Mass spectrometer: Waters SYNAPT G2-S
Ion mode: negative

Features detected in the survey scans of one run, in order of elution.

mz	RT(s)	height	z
137.024	362	5.1e2	-
193.035	362	4.8e2	-
486.091	362	3.6e2	-
191.020	362	3.4e2	-
335.006	363	2.3e3	-
385.187	363	2.3e3	-
475.090	363	1.8e3	-
116.035	363	1.5e3	-
303.217	363	1.4e3	-
375.203	363	1.1e3	-
364.180	363	1.1e3	-
509.168	363	6.6e2	-
387.167	364	3.1e3	-
388.178	364	1.5e3	-
317.197	364	9.1e2	-
419.229	364	7.5e2	-
477.236	364	3.5e2	-
475.126	365	4.1e3	-
507.152	365	1.7e3	-
213.114	366	2.1e3	-
438.811	366	1.2e3	-
438.897	366	1.1e3	-
689.947	366	1.0e3	-
438.853	366	8.6e2	3
689.993	366	6.0e2	-
445.083	366	3.3e2	-
438.865	367	1.7e3	3
438.733	367	1.5e3	3
438.920	367	1.3e3	-
690.238	367	1.2e3	-
439.090	367	1.0e3	-
438.946	367	8.5e2	-
909.296	367	8.3e2	-
438.787	367	7.8e2	3
438.030	367	7.5e2	-
438.682	367	7.0e2	3
909.094	367	6.5e2	-
445.016	367	6.5e2	-
690.055	367	5.9e2	2
909.363	367	5.9e2	-
909.455	367	5.3e2	-
689.820	367	4.8e2	3
402.171	368	2.8e3	-
438.982	368	1.5e3	-
438.767	368	1.4e3	3
439.059	368	1.3e3	-
439.001	368	1.2e3	-
438.717	368	9.7e2	-
438.799	368	9.6e2	3
438.907	368	9.5e2	3
437.965	368	8.9e2	-
690.380	368	8.6e2	-
909.750	368	7.6e2	-
438.740	368	6.9e2	3
437.892	368	5.9e2	-
690.075	368	5.7e2	-
438.014	368	5.7e2	-
438.114	368	5.6e2	-
438.168	368	5.4e2	-
690.348	368	4.7e2	-
441.214	368	4.6e2	-
689.099	368	4.5e2	-
444.853	368	4.2e2	-
439.046	370	1.2e3	-
689.794	370	7.8e2	2
439.261	370	7.6e2	-
438.935	370	7.1e2	-
445.210	370	4.8e2	-
910.176	370	4.2e2	-
690.808	371	7.1e2	-
437.978	371	5.8e2	2
461.238	371	5.3e2	-
909.993	371	4.8e2	-
439.449	371	4.6e2	-
445.581	371	3.4e2	-
688.975	371	3.3e2	-
381.160	372	3.0e3	-
431.229	372	2.7e3	-
698.311	372	2.1e3	2
495.224	372	8.8e2	-
439.225	372	7.0e2	-
445.119	372	4.9e2	-
201.113	373	2.7e3	-
489.106	373	1.6e3	-
388.170	373	3.5e2	-
471.087	373	2.5e2	-
387.203	374	4.3e3	-
617.282	374	3.5e2	-
401.182	375	2.8e3	-
489.067	375	1.7e3	-
301.202	375	1.6e3	-
411.203	375	1.5e3	1
419.229	375	1.5e3	-
392.135	375	1.1e3	-
347.171	375	8.2e2	-
162.023	375	7.8e2	-
359.174	375	3.0e2	-
475.126	376	1.9e3	-
255.160	376	1.6e3	-
425.182	376	1.1e3	-
445.244	376	9.9e2	-
265.145	376	4.7e2	-
397.186	376	2.8e2	-
577.251	377	3.9e3	-
113.024	377	2.3e3	-
371.133	377	2.1e3	-
351.018	377	1.2e3	-
399.166	377	1.1e3	-
264.125	377	8.5e2	-
413.182	377	7.7e2	-
594.279	377	7.3e2	-
284.149	377	6.0e2	-
266.141	377	5.1e2	-
332.154	377	4.6e2	-
350.006	377	4.4e2	-
337.132	378	3.1e3	-
429.176	378	2.1e3	-
411.167	378	1.7e3	-
271.155	378	1.3e3	-
417.213	378	8.8e2	-
340.038	378	4.9e2	-
256.157	378	4.0e2	-
341.124	378	3.0e2	-
473.073	379	3.6e3	-
212.129	379	2.6e3	-
393.065	379	2.3e3	1
375.203	379	2.2e3	-
196.098	379	1.8e3	-
385.187	379	1.5e3	-
349.166	379	1.1e3	-
351.181	379	7.4e2	-
403.199	379	3.9e2	-
426.164	379	3.7e2	-
200.129	380	3.9e3	-
282.135	380	3.6e3	-
257.082	380	3.1e3	1
461.110	380	2.5e3	-
297.171	380	1.8e3	-
352.123	380	1.0e3	-
407.133	380	8.9e2	-
274.112	380	4.7e2	-
367.013	380	4.2e2	-
258.992	380	3.1e2	-
395.172	380	3.0e2	-
525.235	382	3.7e3	1
175.025	382	2.7e3	-
455.193	382	1.0e3	-
525.034	382	7.3e2	-
240.124	382	6.8e2	-
433.208	382	5.3e2	-
359.167	382	4.3e2	-
973.189	382	2.9e2	-
279.160	382	2.5e2	-
356.154	383	2.3e3	1
215.129	383	1.8e3	-
457.209	383	1.5e3	-
267.124	383	1.4e3	-
292.122	383	1.3e3	-
135.045	383	1.0e3	-
199.996	383	9.6e2	-
162.023	383	9.5e2	-
399.203	383	6.7e2	-
321.684	383	4.9e2	-
321.661	383	3.5e2	-
514.073	383	2.4e2	-
719.314	384	3.1e3	-
388.175	384	1.9e3	-
348.148	384	1.5e3	-
249.116	384	1.1e3	-
163.040	384	1.0e3	-
389.182	384	8.6e2	1
367.049	384	7.3e2	-
263.128	384	7.0e2	-
235.134	384	6.5e2	-
858.266	384	5.1e2	-
514.284	384	5.0e2	-
147.045	384	3.0e2	-
363.020	384	2.9e2	-
270.171	385	1.9e3	-
367.176	385	1.2e3	1
119.050	385	8.4e2	-
321.594	385	6.8e2	-
430.181	385	6.0e2	-
441.997	385	5.8e2	-
321.745	385	4.4e2	-
264.128	385	3.9e2	-
367.213	385	3.0e2	-
161.100	386	4.1e3	-
461.108	386	3.1e3	-
495.224	386	1.9e3	1
731.386	386	8.8e2	-
431.229	386	7.9e2	-
686.136	386	5.7e2	-
257.140	386	4.3e2	-
310.167	386	2.7e2	-
643.095	387	3.7e3	1
660.123	387	2.7e3	1
212.129	387	2.7e3	-
283.061	387	2.6e3	-
364.180	387	2.2e3	-
379.013	387	1.9e3	1
401.001	387	1.6e3	-
121.029	387	1.6e3	-
473.072	387	1.4e3	-
681.052	387	1.4e3	1
515.156	387	1.1e3	-
688.154	387	1.1e3	-
419.011	387	8.3e2	-
404.997	387	7.7e2	-
344.154	387	7.7e2	-
674.144	387	5.1e2	-
378.159	387	4.9e2	-
321.672	387	4.9e2	-
299.187	387	4.6e2	-
291.090	387	3.8e2	-
624.158	387	3.7e2	-
321.637	387	2.8e2	-
413.218	388	4.4e3	1
343.026	388	3.7e3	1
512.269	388	2.6e3	1
440.993	388	2.6e3	-
389.031	388	9.7e2	-
690.136	388	8.5e2	1
362.164	388	8.1e2	-
309.135	388	7.0e2	-
359.001	388	6.5e2	-
674.134	388	6.2e2	1
321.766	388	4.8e2	-
275.005	388	4.3e2	-
389.218	388	3.3e2	-
203.083	388	2.7e2	-
719.313	389	4.3e3	-
215.128	389	3.1e3	-
245.048	389	1.7e3	-
857.337	389	1.6e3	-
358.133	389	1.4e3	-
411.202	389	1.4e3	-
364.997	389	1.0e3	-
691.187	389	7.2e2	-
358.999	389	5.9e2	-
321.720	389	4.2e2	-
321.712	389	3.2e2	-
318.138	389	2.4e2	-
427.198	390	3.5e3	1
419.228	390	1.9e3	-
196.098	390	7.9e2	-
343.214	390	7.3e2	-
201.022	390	6.8e2	-
297.114	390	6.4e2	-
456.969	390	5.0e2	-
321.753	390	4.1e2	-
323.150	390	3.9e2	-
315.183	390	3.9e2	-
637.321	391	3.9e3	-
256.155	391	3.5e3	-
475.089	391	9.9e2	-
201.113	391	9.6e2	-
295.155	391	7.2e2	-
313.165	391	6.8e2	-
555.046	391	6.0e2	-
328.122	391	5.7e2	-
467.192	392	3.8e3	-
270.171	392	3.0e3	-
319.049	392	1.5e3	-
349.201	392	1.4e3	-
299.056	392	1.4e3	-
345.149	392	1.1e3	-
373.184	392	4.4e2	-
239.128	392	3.2e2	-
341.198	392	2.9e2	-
233.094	392	2.4e2	-
328.039	394	4.3e3	-
403.194	394	6.2e2	-
371.208	394	5.0e2	-
373.147	394	4.2e2	-
149.060	395	2.7e3	-
403.233	395	2.7e3	-
483.223	395	7.4e2	-
236.093	395	7.0e2	-
407.175	395	3.0e2	-
413.219	396	4.4e3	-
162.023	396	2.5e3	-
199.134	396	1.7e3	-
316.122	396	1.4e3	-
193.035	396	1.1e3	-
294.171	396	2.9e2	-
245.012	396	2.7e2	-
514.073	396	2.6e2	-
169.123	396	2.6e2	-
227.129	397	3.2e3	-
425.182	397	1.9e3	-
225.113	397	1.9e3	-
183.139	397	1.5e3	-
266.140	397	1.3e3	-
491.156	397	9.7e2	-
348.148	397	5.3e2	-
423.168	397	4.0e2	-
348.185	397	3.5e2	-
341.161	397	3.2e2	-
270.171	398	2.8e3	-
356.154	398	2.1e3	-
513.140	398	2.0e3	1
406.190	398	1.1e3	-
307.031	398	8.0e2	-
404.175	398	7.8e2	-
369.122	398	7.4e2	-
441.086	398	6.8e2	-
357.152	398	6.0e2	-
423.205	398	5.5e2	-
283.191	398	5.4e2	-
239.092	398	4.8e2	-
333.150	398	4.8e2	-
251.130	398	4.7e2	-
367.213	398	4.6e2	-
486.091	398	4.1e2	-
499.170	398	3.5e2	-
445.245	398	3.4e2	-
293.139	398	3.3e2	-
271.154	399	1.3e3	-
350.201	399	5.7e2	-
468.951	399	5.4e2	-
405.180	399	4.9e2	-
373.258	399	4.9e2	-
536.249	399	4.7e2	-
216.909	399	3.2e2	-
351.181	399	3.1e2	-
279.161	399	2.7e2	-
311.188	399	2.6e2	-
180.912	399	2.4e2	-
157.123	400	2.3e3	-
346.169	400	1.4e3	1
273.170	400	8.2e2	-
451.161	400	8.2e2	-
377.158	400	7.7e2	-
365.160	400	7.1e2	-
155.107	400	6.1e2	-
217.017	400	5.8e2	-
425.215	400	5.1e2	-
339.054	400	4.2e2	-
209.118	400	4.1e2	-
347.186	400	3.1e2	-
387.165	400	3.0e2	-
204.030	400	2.5e2	-
254.139	401	4.2e3	-
263.128	401	1.4e3	-
267.160	401	1.2e3	-
291.000	401	7.9e2	-
536.257	401	5.3e2	-
973.191	401	4.3e2	-
497.080	401	4.2e2	-
460.235	401	3.9e2	-
339.180	401	3.4e2	-
301.038	401	3.0e2	-
383.205	401	2.9e2	-
238.108	402	2.8e3	-
305.161	402	1.6e3	-
288.091	402	1.2e3	-
417.212	402	1.1e3	-
475.125	402	9.7e2	-
509.240	402	8.3e2	-
361.149	402	7.5e2	-
358.132	402	5.9e2	-
197.154	403	3.7e3	-
265.144	403	2.4e3	-
429.211	403	1.7e3	-
367.049	403	7.3e2	-
307.119	403	5.2e2	-
299.185	403	3.9e2	-
543.044	403	3.2e2	-
283.024	403	3.1e2	-
386.959	403	2.9e2	-
282.140	403	2.8e2	-
323.186	403	2.8e2	-
393.028	405	2.3e3	1
313.071	405	1.2e3	-
219.106	405	1.2e3	-
294.171	405	1.0e3	-
370.984	405	8.3e2	-
285.040	405	7.7e2	-
411.075	405	4.5e2	-
247.100	405	3.5e2	-
285.170	405	3.0e2	-
268.034	405	2.7e2	-
364.997	406	1.2e3	1
378.011	406	1.1e3	-
243.033	406	7.3e2	-
539.250	406	6.8e2	-
257.175	406	6.7e2	-
362.147	406	5.8e2	-
383.043	406	4.8e2	-
527.047	406	3.5e2	-
397.184	406	3.3e2	-
381.065	406	2.7e2	-
315.181	406	2.4e2	-
268.155	407	2.6e3	1
403.233	407	2.4e3	-
363.217	407	1.8e3	-
281.139	407	1.5e3	-
288.127	407	1.4e3	-
345.155	407	1.3e3	-
